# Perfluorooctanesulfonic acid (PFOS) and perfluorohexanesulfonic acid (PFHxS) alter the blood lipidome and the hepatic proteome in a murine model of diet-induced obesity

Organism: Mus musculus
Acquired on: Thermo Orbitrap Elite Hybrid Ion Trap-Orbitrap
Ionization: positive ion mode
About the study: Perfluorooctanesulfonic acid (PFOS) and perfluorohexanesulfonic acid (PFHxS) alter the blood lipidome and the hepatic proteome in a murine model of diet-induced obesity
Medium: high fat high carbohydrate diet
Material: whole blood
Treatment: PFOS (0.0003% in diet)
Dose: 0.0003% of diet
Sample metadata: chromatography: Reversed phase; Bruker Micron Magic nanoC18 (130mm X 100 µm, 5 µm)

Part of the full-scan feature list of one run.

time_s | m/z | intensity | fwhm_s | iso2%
1489 | 447.123 | 2.6e3 | 37 | -
1489 | 957.547 | 1.9e3 | 50 | -
1489 | 640.282 | 1.6e3 | 24 | -
1489 | 634.795 | 1.1e3 | 17 | -
1489 | 637.273 | 1.1e3 | 40 | -
1489 | 419.316 | 8.1e2 | 115 | -
1490 | 615.821 | 4.4e3 | 28 | -
1490 | 624.335 | 2.9e3 | 33 | -
1490 | 815.214 | 2.1e3 | 8 | -
1490 | 638.305 | 1.0e3 | 23 | -
1490 | 626.282 | 9.0e2 | 13 | -
1493 | 607.308 | 4.4e3 | 29 | -
1493 | 618.299 | 2.2e3 | 25 | -
1493 | 448.228 | 7.1e2 | 15 | -
1495 | 635.326 | 2.0e3 | 28 | -
1495 | 629.291 | 9.7e2 | 37 | -
1497 | 626.813 | 3.7e3 | 28 | -
1497 | 470.272 | 2.4e3 | 13 | -
1497 | 624.837 | 2.1e3 | 28 | -
1497 | 492.254 | 2.1e3 | 11 | -
1497 | 413.077 | 2.0e3 | 44 | -
1497 | 481.263 | 2.0e3 | 13 | -
1497 | 489.776 | 1.5e3 | 15 | -
1497 | 432.090 | 1.1e3 | 53 | -
1497 | 632.848 | 9.8e2 | 33 | -
1497 | 625.337 | 7.8e2 | 27 | -
1500 | 606.370 | 1.2e4 | 16 | -
1500 | 478.785 | 3.0e3 | 11 | -
1500 | 637.803 | 1.6e3 | 33 | -
1500 | 1023.556 | 7.2e2 | 26 | -
1502 | 608.317 | 5.5e3 | 19 | -
1502 | 1045.600 | 9.4e2 | 50 | -
1502 | 633.756 | 8.0e2 | 26 | -
1506 | 638.838 | 1.1e3 | 35 | -
1506 | 659.286 | 9.6e2 | 53 | -
1506 | 639.791 | 7.0e2 | 24 | -
1508 | 648.826 | 3.8e3 | 29 | -
1508 | 646.348 | 3.1e3 | 30 | -
1508 | 657.339 | 2.1e3 | 10 | -
1508 | 659.817 | 2.0e3 | 31 | -
1508 | 631.278 | 1.3e3 | 21 | -
1508 | 458.788 | 1.1e3 | 8 | -
1508 | 450.275 | 1.1e3 | 10 | -
1508 | 642.269 | 9.5e2 | 32 | -
1508 | 611.774 | 7.6e2 | 10 | -
1511 | 629.321 | 5.4e3 | 35 | -
1511 | 662.295 | 1.4e3 | 46 | -
1511 | 620.287 | 9.5e2 | 26 | -
1511 | 656.808 | 8.7e2 | 48 | -
1511 | 375.095 | 7.4e2 | 101 | -
1512 | 640.312 | 2.3e3 | 33 | -
1512 | 594.852 | 7.8e2 | 107 | -
1514 | 637.835 | 4.4e3 | 27 | -
1514 | 651.303 | 1.4e3 | 29 | -
1514 | 648.294 | 7.4e2 | 57 | -
1514 | 622.765 | 7.0e2 | 39 | -
1517 | 646.850 | 1.8e3 | 41 | -
1520 | 633.338 | 9.7e3 | 24 | -
1520 | 630.330 | 4.3e3 | 18 | -
1520 | 492.285 | 2.1e3 | 12 | -
1520 | 503.276 | 1.1e3 | 21 | -
1521 | 500.799 | 1.4e3 | 18 | -
1521 | 678.822 | 1.2e3 | 28 | -
1521 | 511.789 | 1.1e3 | 9 | -
1521 | 654.861 | 9.6e2 | 30 | -
1521 | 431.092 | 9.4e2 | 25 | -
1525 | 660.350 | 2.7e3 | 34 | -
1525 | 657.841 | 1.2e3 | 47 | -
1525 | 634.843 | 8.8e2 | 30 | -
1528 | 651.335 | 5.2e3 | 36 | -
1528 | 670.839 | 3.8e3 | 27 | -
1528 | 662.325 | 2.5e3 | 24 | -
1528 | 775.705 | 1.8e3 | 16 | -
1528 | 472.288 | 1.1e3 | 13 | -
1530 | 679.352 | 2.8e3 | 24 | -
1530 | 681.830 | 1.7e3 | 25 | -
1530 | 684.307 | 1.7e3 | 24 | -
1530 | 676.874 | 1.4e3 | 20 | -
1530 | 653.291 | 1.3e3 | 24 | -
1530 | 673.317 | 1.1e3 | 30 | -
1530 | 662.306 | 1.0e3 | 19 | -
1530 | 568.302 | 9.6e2 | 19 | -
1530 | 681.801 | 8.7e2 | 19 | -
1530 | 617.137 | 8.6e2 | 52 | -
1530 | 565.323 | 8.2e2 | 28 | -
1530 | 670.151 | 7.2e2 | 27 | -
1534 | 659.848 | 4.6e3 | 30 | -
1534 | 668.361 | 3.5e3 | 37 | -
1534 | 642.301 | 1.4e3 | 23 | -
1534 | 651.900 | 1.2e3 | 24 | -
1534 | 625.274 | 8.8e2 | 34 | -
1536 | 650.396 | 1.2e4 | 16 | -
1536 | 655.351 | 9.0e3 | 22 | -
1536 | 664.282 | 1.2e3 | 27 | -
1536 | 644.778 | 1.1e3 | 41 | -
1536 | 655.769 | 8.0e2 | 14 | -
1536 | 670.308 | 7.0e2 | 28 | -
1536 | 1089.626 | 7.0e2 | 25 | -
1537 | 428.891 | 4.7e3 | 10 | -
1537 | 452.870 | 4.2e3 | 10 | -
1537 | 454.867 | 3.3e3 | 8 | -
1537 | 434.882 | 3.2e3 | 14 | -
1537 | 652.343 | 3.1e3 | 19 | -
1537 | 450.873 | 2.2e3 | 12 | -
1537 | 567.800 | 1.5e3 | 28 | -
1537 | 422.582 | 9.1e2 | 22 | -
1537 | 650.813 | 8.5e2 | 19 | -
1539 | 522.812 | 1.4e3 | 10 | -
1539 | 514.298 | 1.3e3 | 14 | -
1539 | 661.805 | 9.3e2 | 21 | -
1539 | 681.299 | 7.9e2 | 55 | -
1539 | 695.831 | 7.4e2 | 22 | -
1539 | 653.335 | 7.2e2 | 51 | -
1540 | 698.887 | 1.3e3 | 28 | -
1542 | 713.390 | 7.3e2 | 13 | -
1544 | 701.365 | 2.3e3 | 24 | -
1544 | 684.338 | 2.0e3 | 28 | -
1544 | 494.301 | 8.6e2 | 11 | -
1548 | 672.409 | 9.9e3 | 21 | -
1548 | 681.861 | 4.5e3 | 33 | -
1548 | 690.374 | 3.8e3 | 35 | -
1548 | 692.852 | 3.1e3 | 39 | -
1548 | 655.800 | 1.4e3 | 22 | -
1548 | 706.320 | 9.6e2 | 43 | -
1548 | 700.834 | 9.3e2 | 45 | -
1548 | 817.212 | 9.2e2 | 33 | -
1548 | 459.239 | 8.9e2 | 52 | -
1551 | 666.373 | 1.1e4 | 19 | -
1551 | 677.364 | 5.1e3 | 20 | -
1551 | 673.348 | 4.6e3 | 34 | -
1551 | 647.287 | 1.6e3 | 25 | -
1551 | 703.843 | 1.3e3 | 35 | -
1551 | 413.077 | 1.1e3 | 37 | -
1553 | 674.887 | 9.8e3 | 22 | -
1553 | 666.791 | 1.9e3 | 22 | -
1553 | 701.867 | 1.5e3 | 40 | -
1553 | 437.257 | 1.4e3 | 22 | -
1553 | 686.295 | 1.3e3 | 22 | -
1553 | 442.933 | 1.3e3 | 19 | -
1553 | 658.278 | 8.2e2 | 20 | -
1554 | 815.214 | 2.3e3 | 19 | -
1554 | 683.818 | 1.6e3 | 22 | -
1554 | 675.304 | 1.5e3 | 22 | -
1554 | 695.330 | 1.0e3 | 37 | -
1554 | 685.845 | 9.1e2 | 30 | -
1554 | 688.774 | 8.9e2 | 13 | -
1554 | 444.585 | 8.3e2 | 37 | -
1554 | 450.260 | 8.2e2 | 28 | -
1554 | 681.340 | 8.1e2 | 11 | -
1554 | 473.915 | 7.2e2 | 48 | -
1557 | 664.314 | 1.7e3 | 22 | -
1557 | 640.783 | 1.2e3 | 23 | -
1557 | 672.827 | 9.5e2 | 27 | -
1557 | 728.333 | 8.6e2 | 16 | -
1557 | 647.788 | 8.4e2 | 27 | -
1557 | 544.825 | 8.1e2 | 10 | -
1558 | 715.366 | 1.8e3 | 17 | -
1558 | 677.782 | 1.1e3 | 30 | -
1558 | 656.302 | 9.9e2 | 20 | -
1558 | 590.315 | 7.2e2 | 19 | -
1560 | 723.378 | 1.6e3 | 26 | -
1560 | 713.390 | 1.0e3 | 24 | -
1560 | 472.263 | 9.1e2 | 17 | -
1560 | 722.848 | 7.8e2 | 24 | -
1563 | 694.422 | 4.9e3 | 26 | -
1563 | 695.361 | 4.4e3 | 28 | -
1563 | 703.874 | 3.4e3 | 33 | -
1563 | 712.387 | 2.7e3 | 28 | -
1563 | 699.378 | 2.2e3 | 29 | -
1563 | 720.901 | 1.6e3 | 13 | -
1563 | 457.608 | 1.3e3 | 26 | -
1563 | 524.827 | 1.1e3 | 16 | -
1563 | 466.587 | 8.7e2 | 22 | -
1564 | 696.900 | 5.8e3 | 17 | -
1564 | 688.386 | 5.5e3 | 16 | -
1564 | 516.314 | 1.4e3 | 8 | -
1564 | 706.352 | 1.4e3 | 35 | -
1564 | 464.936 | 1.3e3 | 8 | -
1564 | 459.260 | 1.2e3 | 26 | -
1564 | 662.294 | 1.1e3 | 13 | -
1566 | 714.865 | 2.3e3 | 30 | -
1566 | 451.933 | 2.0e3 | 20 | -
1566 | 431.092 | 1.4e3 | 26 | -
1566 | 670.174 | 9.6e2 | 89 | -
1567 | 725.856 | 8.6e2 | 38 | -
1568 | 705.831 | 1.2e3 | 27 | -
1568 | 717.343 | 8.0e2 | 30 | -
1570 | 704.376 | 2.2e3 | 28 | -
1570 | 688.804 | 1.5e3 | 20 | -
1571 | 703.843 | 8.8e2 | 8 | -
1571 | 708.810 | 8.2e2 | 35 | -
1571 | 569.315 | 7.4e2 | 54 | -
1573 | 686.326 | 2.0e3 | 21 | -
1573 | 715.868 | 8.2e2 | 47 | -
1574 | 669.300 | 2.2e3 | 20 | -
1574 | 466.943 | 1.2e3 | 27 | -
1574 | 699.795 | 1.2e3 | 21 | -
1574 | 728.365 | 9.6e2 | 38 | -
1574 | 680.291 | 7.5e2 | 40 | -
1576 | 699.408 | 1.0e4 | 14 | -
1576 | 707.922 | 8.1e3 | 14 | -
1576 | 710.399 | 3.4e3 | 14 | -
1576 | 697.317 | 1.8e3 | 30 | -
1576 | 721.391 | 1.3e3 | 26 | -
1576 | 689.306 | 1.1e3 | 25 | -
1576 | 646.850 | 7.2e2 | 17 | -
1576 | 706.333 | 7.2e2 | 16 | -
1579 | 716.435 | 2.9e3 | 14 | -
1579 | 718.913 | 2.7e3 | 17 | -
1579 | 734.401 | 2.1e3 | 20 | -
1579 | 677.813 | 1.4e3 | 26 | -
1579 | 694.840 | 1.4e3 | 21 | -
1579 | 472.284 | 1.2e3 | 18 | -
1579 | 708.308 | 1.1e3 | 14 | -
1579 | 479.611 | 9.5e2 | 21 | -
1579 | 758.891 | 7.8e2 | 61 | -
1580 | 413.077 | 2.5e3 | 17 | -
1580 | 546.841 | 1.4e3 | 9 | -
1580 | 538.327 | 1.1e3 | 7 | -
1580 | 745.391 | 1.0e3 | 28 | -
1580 | 469.106 | 7.5e2 | 8 | -
1580 | 872.818 | 7.4e2 | 12 | -
1582 | 717.374 | 2.5e3 | 48 | -
1582 | 725.887 | 2.2e3 | 29 | -
1582 | 466.608 | 1.9e3 | 17 | -
1582 | 736.878 | 1.8e3 | 23 | -
1584 | 742.914 | 7.6e2 | 24 | -
1584 | 756.916 | 7.4e2 | 47 | -
1584 | 740.391 | 7.1e2 | 40 | -
1587 | 623.351 | 7.7e2 | 29 | -
1588 | 739.387 | 1.5e3 | 45 | -
1588 | 740.926 | 1.3e3 | 25 | -
1588 | 748.402 | 1.2e3 | 38 | -
1588 | 716.853 | 1.1e3 | 32 | -
1588 | 732.914 | 1.1e3 | 19 | -
1590 | 721.422 | 5.3e3 | 15 | -
1590 | 729.935 | 2.7e3 | 18 | -
1590 | 481.284 | 2.0e3 | 15 | -
1590 | 699.826 | 1.7e3 | 23 | -
1590 | 738.449 | 1.6e3 | 10 | -
1590 | 721.808 | 1.2e3 | 20 | -
1590 | 719.832 | 1.0e3 | 32 | -
1590 | 702.305 | 8.9e2 | 16 | -
1590 | 759.393 | 8.1e2 | 46 | -
1593 | 708.339 | 1.7e3 | 34 | -
1593 | 486.959 | 1.6e3 | 26 | -
1593 | 756.413 | 1.2e3 | 22 | -
1593 | 494.286 | 9.7e2 | 45 | -
1593 | 681.299 | 7.9e2 | 20 | -
1593 | 728.346 | 7.4e2 | 44 | -
1593 | 467.277 | 7.0e2 | 29 | -
1596 | 710.817 | 1.7e3 | 22 | -
1596 | 730.321 | 1.4e3 | 19 | -
1596 | 732.413 | 1.2e3 | 20 | -
1596 | 488.611 | 1.0e3 | 51 | -
1596 | 684.307 | 9.3e2 | 14 | -
1596 | 473.935 | 8.0e2 | 50 | -
1596 | 767.404 | 7.6e2 | 28 | -
1596 | 499.962 | 7.6e2 | 14 | -
1597 | 393.298 | 5.9e3 | 34 | -
1597 | 719.331 | 2.1e3 | 20 | -
1597 | 371.316 | 1.9e3 | 52 | -
1597 | 691.313 | 1.6e3 | 23 | -
1597 | 568.853 | 1.2e3 | 9 | -
1597 | 392.288 | 1.1e3 | 43 | -
1597 | 488.590 | 9.8e2 | 36 | -
1597 | 670.839 | 9.5e2 | 19 | -
1597 | 389.251 | 8.4e2 | 20 | -
1597 | 750.378 | 7.7e2 | 40 | -
1597 | 722.310 | 7.6e2 | 14 | -
1599 | 430.888 | 7.4e3 | 11 | -
1599 | 432.885 | 5.4e3 | 14 | -
1599 | 428.891 | 3.6e3 | 14 | -
1599 | 434.882 | 2.5e3 | 11 | -
1599 | 523.114 | 2.3e3 | 37 | -
1599 | 452.870 | 1.9e3 | 11 | -
1599 | 454.867 | 1.7e3 | 9 | -
1599 | 727.844 | 1.2e3 | 26 | -
1599 | 560.341 | 9.8e2 | 15 | -
1599 | 456.865 | 8.8e2 | 9 | -
1599 | 629.386 | 8.3e2 | 26 | -
1601 | 450.873 | 1.3e3 | 16 | -
1601 | 747.900 | 1.2e3 | 42 | -
1601 | 760.963 | 7.3e2 | 15 | -
1603 | 743.435 | 2.3e3 | 18 | -
1603 | 495.959 | 1.8e3 | 16 | -
1603 | 501.634 | 1.3e3 | 32 | -
1603 | 751.949 | 1.3e3 | 20 | -
1603 | 481.064 | 8.3e2 | 30 | -
1604 | 717.355 | 9.3e2 | 37 | -
1606 | 369.122 | 8.5e2 | 72 | -
1607 | 441.072 | 1.2e3 | 23 | -
1609 | 721.839 | 1.6e3 | 20 | -
1609 | 761.400 | 1.1e3 | 41 | -
1609 | 469.329 | 8.8e2 | 47 | -
1609 | 350.987 | 7.5e2 | 45 | -
1610 | 769.914 | 9.1e2 | 34 | -
1610 | 1013.517 | 8.0e2 | 29 | -
1610 | 507.310 | 7.8e2 | 28 | -
1612 | 655.853 | 2.2e3 | 21 | -
1612 | 741.344 | 1.7e3 | 17 | -
1612 | 590.867 | 1.2e3 | 9 | -
1612 | 481.952 | 8.1e2 | 20 | -
1612 | 645.363 | 8.1e2 | 23 | -
1612 | 743.821 | 8.0e2 | 29 | -
1612 | 492.635 | 7.3e2 | 29 | -
1613 | 730.353 | 1.8e3 | 23 | -
1613 | 738.866 | 1.4e3 | 36 | -
1613 | 722.341 | 1.4e3 | 12 | -
1613 | 414.061 | 1.2e3 | 25 | -
1613 | 749.857 | 1.0e3 | 29 | -
1613 | 733.332 | 9.7e2 | 31 | -
1613 | 765.448 | 9.0e2 | 39 | -
1613 | 516.310 | 8.6e2 | 20 | -
1613 | 752.335 | 7.4e2 | 36 | -
1615 | 676.013 | 8.4e2 | 12 | -
1615 | 783.413 | 7.8e2 | 31 | -
1615 | 582.353 | 7.7e2 | 13 | -
1615 | 724.317 | 7.7e2 | 23 | -
1616 | 713.326 | 2.2e3 | 12 | -
1616 | 431.092 | 1.6e3 | 64 | -
1616 | 656.354 | 1.2e3 | 17 | -
1616 | 510.634 | 9.7e2 | 34 | -
1617 | 732.830 | 1.5e3 | 25 | -
1617 | 730.854 | 1.1e3 | 36 | -
1617 | 508.962 | 9.0e2 | 23 | -
1619 | 765.950 | 9.1e2 | 21 | -
1619 | 676.348 | 8.1e2 | 20 | -
1620 | 752.836 | 8.3e2 | 20 | -
1620 | 678.368 | 8.2e2 | 18 | -
1620 | 481.154 | 7.3e2 | 51 | -
1623 | 503.286 | 1.0e3 | 34 | -
1623 | 757.353 | 8.7e2 | 18 | -
1624 | 409.114 | 7.2e2 | 21 | -
1626 | 360.032 | 8.2e2 | 22 | -
1627 | 612.879 | 7.1e2 | 10 | -
1629 | 735.339 | 1.3e3 | 20 | -
1631 | 754.844 | 1.1e3 | 20 | -
1631 | 760.879 | 8.2e2 | 15 | -
1632 | 672.409 | 2.2e3 | 18 | -
1632 | 752.366 | 1.2e3 | 38 | -
1632 | 743.852 | 1.2e3 | 28 | -
1634 | 428.891 | 2.6e3 | 17 | -
1634 | 763.357 | 1.4e3 | 34 | -
1634 | 771.870 | 8.4e2 | 41 | -
1635 | 432.885 | 4.1e3 | 13 | -
1635 | 434.882 | 1.8e3 | 12 | -
1635 | 452.870 | 1.6e3 | 13 | -
1635 | 454.867 | 1.1e3 | 15 | -
1635 | 450.873 | 8.0e2 | 18 | -
1635 | 664.899 | 7.8e2 | 23 | -
1635 | 755.846 | 7.6e2 | 12 | -
1640 | 525.288 | 8.3e2 | 100 | -
1646 | 785.872 | 7.8e2 | 14 | -
1647 | 694.924 | 9.2e2 | 23 | -
1647 | 473.914 | 7.5e2 | 17 | -
1650 | 774.379 | 1.2e3 | 22 | -
1650 | 757.352 | 9.8e2 | 11 | -
1650 | 530.985 | 8.4e2 | 10 | -
1650 | 721.923 | 8.3e2 | 25 | -
1652 | 653.143 | 8.2e2 | 95 | -
1652 | 538.312 | 7.3e2 | 25 | -
1654 | 622.347 | 8.0e2 | 20 | -
1655 | 765.865 | 8.5e2 | 47 | -
1655 | 719.415 | 7.3e2 | 38 | -
1657 | 539.985 | 9.3e2 | 31 | -
1660 | 708.424 | 7.9e2 | 25 | -
1661 | 560.336 | 7.6e2 | 10 | -
1661 | 721.892 | 7.1e2 | 17 | -
1661 | 449.121 | 7.0e2 | 117 | -
1663 | 488.590 | 1.1e3 | 12 | -
1663 | 415.083 | 1.0e3 | 23 | -
1663 | 597.152 | 7.7e2 | 19 | -
1664 | 582.103 | 7.0e2 | 95 | -
1667 | 743.435 | 7.5e2 | 17 | -
1667 | 655.122 | 7.4e2 | 13 | -
1667 | 545.661 | 6.9e2 | 27 | -
1669 | 559.131 | 7.7e3 | 16 | -
1669 | 554.176 | 7.5e3 | 12 | 30
1669 | 741.195 | 5.7e3 | 10 | 44
1669 | 389.251 | 3.1e3 | 30 | -
1669 | 653.124 | 1.7e3 | 427 | -
1669 | 521.118 | 1.7e3 | 10 | -
1669 | 375.095 | 8.8e2 | 39 | -
1669 | 432.068 | 7.1e2 | 12 | -
1673 | 447.123 | 3.2e3 | 178 | -
1676 | 507.101 | 1.1e3 | 294 | -
1676 | 606.828 | 9.2e2 | 13 | -
1680 | 463.146 | 6.8e3 | 490 | -
1680 | 360.032 | 8.9e2 | 15 | -
1682 | 356.073 | 2.8e3 | 204 | -
1682 | 465.143 | 1.2e3 | 310 | -
1683 | 527.069 | 7.1e2 | 70 | -
1683 | 592.324 | 7.1e2 | 68 | -
1689 | 415.052 | 1.3e3 | 85 | -
1704 | 815.214 | 2.8e3 | 7 | -
1705 | 596.132 | 1.3e3 | 111 | -
1706 | 454.867 | 1.5e3 | 9 | -
1709 | 469.329 | 8.8e2 | 13 | -
1712 | 601.088 | 1.0e3 | 104 | -
